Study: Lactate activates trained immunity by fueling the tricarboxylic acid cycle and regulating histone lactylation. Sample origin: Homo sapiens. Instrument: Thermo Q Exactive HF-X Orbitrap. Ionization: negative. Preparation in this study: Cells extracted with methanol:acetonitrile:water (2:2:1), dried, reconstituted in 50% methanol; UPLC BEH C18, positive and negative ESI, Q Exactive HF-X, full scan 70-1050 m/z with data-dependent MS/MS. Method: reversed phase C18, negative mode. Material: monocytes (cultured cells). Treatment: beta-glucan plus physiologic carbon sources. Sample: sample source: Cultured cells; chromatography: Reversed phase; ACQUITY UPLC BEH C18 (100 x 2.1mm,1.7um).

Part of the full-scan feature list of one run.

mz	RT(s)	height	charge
308.855	786	2.3e4	-
236.988	786	2.1e4	-
176.943	786	2.0e4	-
356.882	786	1.1e4	-
140.918	787	3.0e4	-
112.937	787	4.5e4	-
310.855	787	4.3e4	-
160.976	787	9.7e3	-
154.948	788	8.6e4	-
78.959	788	5.6e4	-
138.988	788	1.4e4	-
112.052	788	1.3e5	-
195.914	789	1.2e4	-
158.952	790	1.3e4	-
273.891	791	1.6e4	-
288.949	791	1.2e4	-
332.916	791	1.2e4	-
218.895	791	1.2e4	-
232.910	791	1.4e4	-
350.914	791	9.7e3	-
96.970	792	1.2e5	-
88.988	792	9.6e4	-
75.009	792	7.2e4	-
188.963	792	6.1e4	-
174.947	792	5.1e4	-
111.020	792	4.7e4	-
266.940	792	4.5e4	-
116.929	792	4.2e4	-
316.847	792	2.4e4	-
98.965	792	1.8e4	-
200.943	792	1.4e4	-
320.850	792	1.3e4	-
310.887	792	1.2e4	-
248.909	792	1.1e4	-
156.895	792	1.1e4	-
278.930	792	1.0e4	-
390.833	792	9.8e3	-
317.849	792	1.3e4	-
226.927	792	9.8e3	-
234.914	792	1.3e4	-
191.020	793	1.1e5	-
94.981	793	1.1e5	-
96.970	794	1.1e5	-
78.959	794	4.2e4	-
312.849	794	1.8e4	-
96.970	794	1.1e5	-
76.970	795	1.6e4	-
174.947	796	4.4e4	-
167.056	797	1.3e4	-
379.909	797	1.3e4	-
318.848	797	3.0e4	-
252.924	797	1.2e4	-
96.970	799	9.2e4	-
275.935	799	1.4e4	-
259.920	799	9.9e3	-
112.052	800	1.3e5	-
257.924	800	1.3e4	-
314.848	800	1.3e4	-
277.931	800	1.2e4	-
336.898	800	1.6e5	-
140.986	801	5.5e4	-
380.905	801	2.2e4	-
96.960	802	8.2e4	-
173.958	802	6.2e4	1
335.902	802	3.8e4	-
315.848	802	2.2e4	-
396.865	802	1.6e4	-
440.872	802	1.6e4	-
112.986	802	5.1e4	-
94.981	803	1.3e5	-
112.052	803	1.2e5	-
233.924	803	1.0e4	-
154.948	804	1.2e5	-
338.895	804	2.0e4	1
337.898	805	3.5e4	-
140.986	805	5.4e4	-
172.960	805	9.7e3	-
208.935	805	1.3e5	-
145.051	805	1.1e4	-
146.961	806	5.1e4	-
112.052	807	1.2e5	-
75.009	807	1.4e5	1
187.942	807	5.8e4	-
310.902	807	2.7e4	-
474.842	807	9.6e3	-
112.052	808	1.2e5	-
278.930	808	1.5e4	-
173.958	808	5.9e4	-
292.891	809	3.6e4	-
76.970	809	1.9e4	-
88.988	809	7.9e4	-
146.961	809	5.3e4	-
154.947	811	1.4e5	-
102.949	811	2.0e4	-
145.051	811	1.0e4	-
146.939	812	8.2e4	-
76.970	813	2.0e4	-
218.963	815	7.0e4	-
75.009	816	1.4e5	-
126.031	817	3.4e4	-
